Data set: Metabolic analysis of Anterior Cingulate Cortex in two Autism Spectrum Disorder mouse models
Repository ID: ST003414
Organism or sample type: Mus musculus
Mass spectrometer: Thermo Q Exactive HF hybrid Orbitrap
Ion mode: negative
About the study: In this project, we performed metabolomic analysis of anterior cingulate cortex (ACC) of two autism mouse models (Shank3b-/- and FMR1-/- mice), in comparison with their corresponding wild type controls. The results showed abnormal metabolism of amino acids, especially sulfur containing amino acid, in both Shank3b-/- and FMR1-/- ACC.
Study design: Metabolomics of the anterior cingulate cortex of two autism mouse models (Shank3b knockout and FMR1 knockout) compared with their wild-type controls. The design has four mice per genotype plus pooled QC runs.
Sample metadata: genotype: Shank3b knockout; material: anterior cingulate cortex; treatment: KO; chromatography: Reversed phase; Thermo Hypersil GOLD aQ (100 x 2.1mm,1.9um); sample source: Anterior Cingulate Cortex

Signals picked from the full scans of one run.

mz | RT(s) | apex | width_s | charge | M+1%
350.898 | 768 | 8.0e5 | 4 | 1 | 17
348.901 | 768 | 6.2e5 | 4 | 1 | 16
115.943 | 768 | 3.0e5 | 6 | - | -
115.900 | 768 | 1.9e5 | 3 | - | -
306.908 | 768 | 1.5e5 | 4 | - | -
315.255 | 768 | 1.4e5 | 4 | - | -
769.739 | 768 | 1.3e5 | 3 | - | -
354.892 | 768 | 1.0e5 | 4 | - | -
261.187 | 768 | 3.4e5 | 4 | 1 | 17
879.702 | 768 | 1.9e5 | 4 | - | -
879.845 | 768 | 2.4e5 | 4 | - | -
769.613 | 768 | 1.5e5 | 4 | - | -
1231.984 | 768 | 1.4e5 | 3 | - | -
249.187 | 768 | 1.3e5 | 5 | - | -
769.487 | 768 | 1.2e5 | 5 | 2 | 62
301.239 | 768 | 1.2e5 | 4 | - | -
879.415 | 768 | 1.2e5 | 6 | - | -
323.205 | 768 | 1.0e5 | 2 | - | -
1232.184 | 768 | 9.6e4 | 5 | - | -
215.166 | 769 | 5.3e5 | 3 | 1 | 11
439.319 | 769 | 4.2e5 | 5 | 1 | 27
879.988 | 769 | 2.0e5 | 4 | - | -
769.863 | 769 | 1.5e5 | 3 | - | -
379.298 | 769 | 1.8e5 | 5 | 1 | 26
879.558 | 769 | 1.5e5 | 6 | - | -
115.917 | 769 | 1.4e5 | 14 | - | -
374.292 | 769 | 1.2e5 | 6 | - | -
267.197 | 770 | 2.8e5 | 5 | 1 | 18
116.953 | 771 | 1.4e5 | 13 | - | -
353.180 | 771 | 5.4e5 | 13 | 1 | 23
227.166 | 772 | 3.1e5 | 4 | - | -
318.069 | 772 | 1.0e5 | 87 | - | -
208.047 | 772 | 9.6e4 | 95 | - | -
359.224 | 773 | 2.9e5 | 5 | 1 | 27
160.939 | 773 | 2.5e5 | 4 | - | -
144.033 | 773 | 2.2e5 | 203 | - | -
278.050 | 773 | 1.9e5 | 100 | - | -
357.246 | 773 | 1.5e5 | 3 | - | -
335.224 | 774 | 1.1e6 | 5 | 1 | 22
473.220 | 774 | 5.1e5 | 5 | - | -
1173.844 | 774 | 1.4e5 | 5 | - | -
1173.717 | 774 | 1.2e5 | 2 | 2 | 88
1043.303 | 774 | 1.1e5 | 4 | - | -
175.063 | 774 | 1.1e5 | 92 | - | -
183.139 | 774 | 1.6e5 | 5 | - | -
176.060 | 774 | 4.0e5 | 118 | - | -
115.899 | 774 | 2.7e5 | 4 | - | -
116.906 | 774 | 1.7e5 | 11 | - | -
311.224 | 775 | 8.3e5 | 7 | 1 | 19
115.898 | 775 | 3.0e5 | 9 | - | -
115.916 | 775 | 1.6e5 | 10 | - | -
439.319 | 775 | 3.6e5 | 4 | - | -
160.900 | 775 | 9.7e4 | 6 | - | -
379.297 | 776 | 2.1e5 | 4 | - | -
327.164 | 776 | 1.1e5 | 4 | - | -
244.138 | 776 | 5.6e5 | 4 | 1 | 13
243.197 | 776 | 2.3e5 | 4 | - | -
177.056 | 777 | 5.1e5 | 205 | - | -
299.027 | 777 | 1.0e5 | 5 | - | -
283.192 | 777 | 1.1e6 | 19 | 1 | 16
283.211 | 777 | 4.3e5 | 16 | - | -
285.208 | 778 | 5.9e5 | 4 | 1 | 16
318.778 | 778 | 1.0e5 | 91 | - | -
229.182 | 779 | 5.1e5 | 3 | 1 | 17
301.239 | 779 | 1.0e5 | 5 | - | -
315.197 | 779 | 1.8e5 | 4 | - | -
350.053 | 779 | 1.8e5 | 108 | - | -
307.159 | 779 | 1.3e5 | 3 | - | -
281.213 | 780 | 2.3e5 | 7 | - | -
281.143 | 780 | 1.7e5 | 4 | - | -
329.234 | 780 | 1.2e5 | 5 | - | -
241.182 | 780 | 6.6e5 | 3 | 1 | 18
287.224 | 780 | 5.3e5 | 5 | 1 | 20
274.877 | 780 | 2.2e5 | 108 | - | -
115.917 | 780 | 1.5e5 | 11 | - | -
218.853 | 781 | 3.0e5 | 114 | - | -
319.065 | 781 | 2.5e5 | 111 | - | -
299.777 | 781 | 1.4e5 | 103 | - | -
115.916 | 781 | 1.5e5 | 10 | - | -
344.881 | 781 | 1.4e5 | 80 | - | -
191.072 | 782 | 4.9e5 | 89 | - | -
313.182 | 782 | 1.7e5 | 4 | - | -
231.140 | 782 | 1.1e5 | 4 | - | -
428.875 | 782 | 1.1e5 | 5 | - | -
337.239 | 782 | 9.9e4 | 10 | - | -
115.925 | 782 | 2.6e5 | 10 | - | -
115.943 | 783 | 2.8e5 | 5 | - | -
255.197 | 783 | 2.2e5 | 7 | - | -
303.057 | 783 | 1.4e5 | 105 | - | -
295.229 | 784 | 2.4e5 | 4 | - | -
219.176 | 784 | 1.4e5 | 8 | - | -
333.039 | 784 | 1.1e5 | 104 | - | -
304.053 | 784 | 5.4e5 | 115 | - | -
249.150 | 785 | 1.5e5 | 3 | - | -
215.166 | 785 | 1.1e5 | 11 | - | -
311.133 | 786 | 2.7e5 | 3 | 1 | 21
115.944 | 786 | 2.7e5 | 3 | - | -
195.140 | 786 | 9.9e4 | 4 | - | -
336.227 | 787 | 9.6e4 | 4 | - | -
308.041 | 787 | 2.8e5 | 108 | - | -
116.906 | 787 | 1.5e5 | 13 | - | -
279.046 | 787 | 1.3e5 | 100 | - | -
160.900 | 787 | 9.5e4 | 5 | - | -
374.292 | 788 | 3.1e5 | 5 | 1 | 24
317.780 | 788 | 2.8e5 | 94 | - | -
355.196 | 788 | 3.5e5 | 13 | 1 | 23
287.224 | 789 | 1.5e5 | 4 | - | -
381.348 | 789 | 9.7e4 | 3 | - | -
260.046 | 789 | 7.0e5 | 200 | - | -
297.048 | 789 | 5.4e5 | 4 | - | -
309.208 | 789 | 1.7e5 | 4 | - | -
457.320 | 789 | 1.0e5 | 6 | - | -
243.197 | 790 | 5.8e5 | 3 | 1 | 16
214.860 | 790 | 5.7e5 | 118 | - | -
115.899 | 790 | 3.0e5 | 9 | - | -
314.079 | 790 | 2.8e5 | 4 | - | -
315.076 | 790 | 1.8e5 | 3 | - | -
432.280 | 790 | 1.1e5 | 8 | - | -
197.155 | 792 | 8.1e5 | 4 | 1 | 14
115.923 | 792 | 2.7e5 | 2 | - | -
116.931 | 792 | 1.6e5 | 2 | - | -
289.032 | 792 | 1.9e5 | 107 | - | -
303.183 | 792 | 1.3e5 | 21 | - | -
263.166 | 792 | 9.6e4 | 4 | - | -
116.952 | 792 | 1.5e5 | 10 | - | -
384.313 | 793 | 7.5e5 | 6 | 1 | 25
307.159 | 793 | 1.3e5 | 3 | - | -
159.045 | 793 | 1.2e5 | 62 | - | -
257.213 | 793 | 1.1e5 | 4 | - | -
316.780 | 794 | 7.9e5 | 108 | - | -
255.197 | 794 | 3.6e5 | 4 | 1 | 17
296.224 | 794 | 2.3e5 | 13 | 1 | 23
345.151 | 794 | 2.2e5 | 3 | - | -
321.058 | 794 | 1.9e5 | 112 | - | -
115.916 | 794 | 1.5e5 | 8 | - | -
244.028 | 794 | 1.2e5 | 113 | - | -
261.861 | 794 | 1.0e5 | 93 | - | -
335.192 | 794 | 1.8e5 | 6 | - | -
325.170 | 794 | 1.4e5 | 4 | - | -
381.082 | 794 | 1.2e5 | 11 | - | -
293.213 | 795 | 1.1e6 | 4 | 1 | 19
116.952 | 795 | 1.4e5 | 10 | - | -
325.239 | 795 | 1.2e5 | 7 | - | -
265.031 | 796 | 4.8e5 | 112 | - | -
307.042 | 796 | 1.1e6 | 116 | - | -
264.034 | 796 | 6.9e5 | 118 | - | -
229.182 | 796 | 2.4e5 | 4 | - | -
330.208 | 796 | 1.9e5 | 4 | 1 | 32
290.031 | 796 | 1.1e5 | 91 | - | -
538.259 | 797 | 1.0e5 | 6 | - | -
351.050 | 797 | 1.1e5 | 78 | - | -
372.276 | 798 | 3.3e5 | 5 | 1 | 22
196.027 | 798 | 2.6e5 | 121 | - | -
115.898 | 798 | 2.5e5 | 3 | - | -
332.043 | 798 | 1.8e5 | 105 | - | -
116.932 | 798 | 1.5e5 | 1 | - | -
285.208 | 798 | 1.1e6 | 4 | 1 | 19
374.292 | 798 | 3.6e5 | 4 | 1 | 21
297.208 | 798 | 1.3e5 | 25 | - | -
312.255 | 798 | 1.2e5 | 5 | - | -
279.197 | 798 | 1.2e5 | 4 | - | -
256.193 | 799 | 1.3e5 | 4 | - | -
160.932 | 799 | 1.3e5 | 4 | - | -
415.262 | 799 | 1.3e5 | 4 | - | -
320.062 | 799 | 3.3e5 | 112 | - | -
341.180 | 799 | 1.5e5 | 4 | - | -
320.232 | 799 | 1.6e5 | 5 | - | -
352.250 | 799 | 1.4e5 | 6 | - | -
115.917 | 799 | 1.3e5 | 13 | - | -
283.138 | 799 | 2.0e5 | 4 | - | -
351.186 | 800 | 1.0e5 | 3 | - | -
160.973 | 800 | 9.7e4 | 19 | - | -
287.224 | 800 | 9.5e5 | 4 | 1 | 18
341.213 | 800 | 6.9e5 | 4 | 1 | 24
386.329 | 800 | 3.7e5 | 6 | 1 | 23
247.171 | 800 | 1.8e5 | 5 | - | -
314.785 | 800 | 1.4e5 | 87 | - | -
292.229 | 801 | 2.1e5 | 13 | - | -
335.224 | 801 | 6.0e5 | 4 | 1 | 21
199.852 | 802 | 3.5e5 | 118 | - | -
598.348 | 802 | 2.8e5 | 4 | 1 | 32
540.275 | 802 | 1.8e5 | 7 | 1 | 29
267.197 | 803 | 3.5e5 | 4 | 1 | 19
115.945 | 803 | 1.7e5 | 3 | - | -
116.906 | 803 | 1.5e5 | 5 | - | -
257.213 | 803 | 1.4e5 | 4 | - | -
259.050 | 803 | 1.4e5 | 121 | - | -
258.154 | 803 | 1.3e5 | 3 | - | -
115.898 | 803 | 2.8e5 | 5 | - | -
331.046 | 803 | 1.5e5 | 112 | - | -
281.213 | 803 | 1.4e5 | 6 | - | -
293.213 | 804 | 9.1e5 | 5 | 1 | 20
145.030 | 804 | 3.0e5 | 208 | - | -
333.154 | 804 | 9.5e4 | 8 | - | -
131.014 | 804 | 6.6e5 | 230 | - | -
401.303 | 804 | 1.8e5 | 5 | - | -
363.255 | 804 | 1.3e5 | 7 | - | -
307.229 | 804 | 1.5e5 | 4 | - | -
255.197 | 806 | 4.4e5 | 3 | 1 | 16
344.232 | 806 | 4.1e5 | 10 | 1 | 15
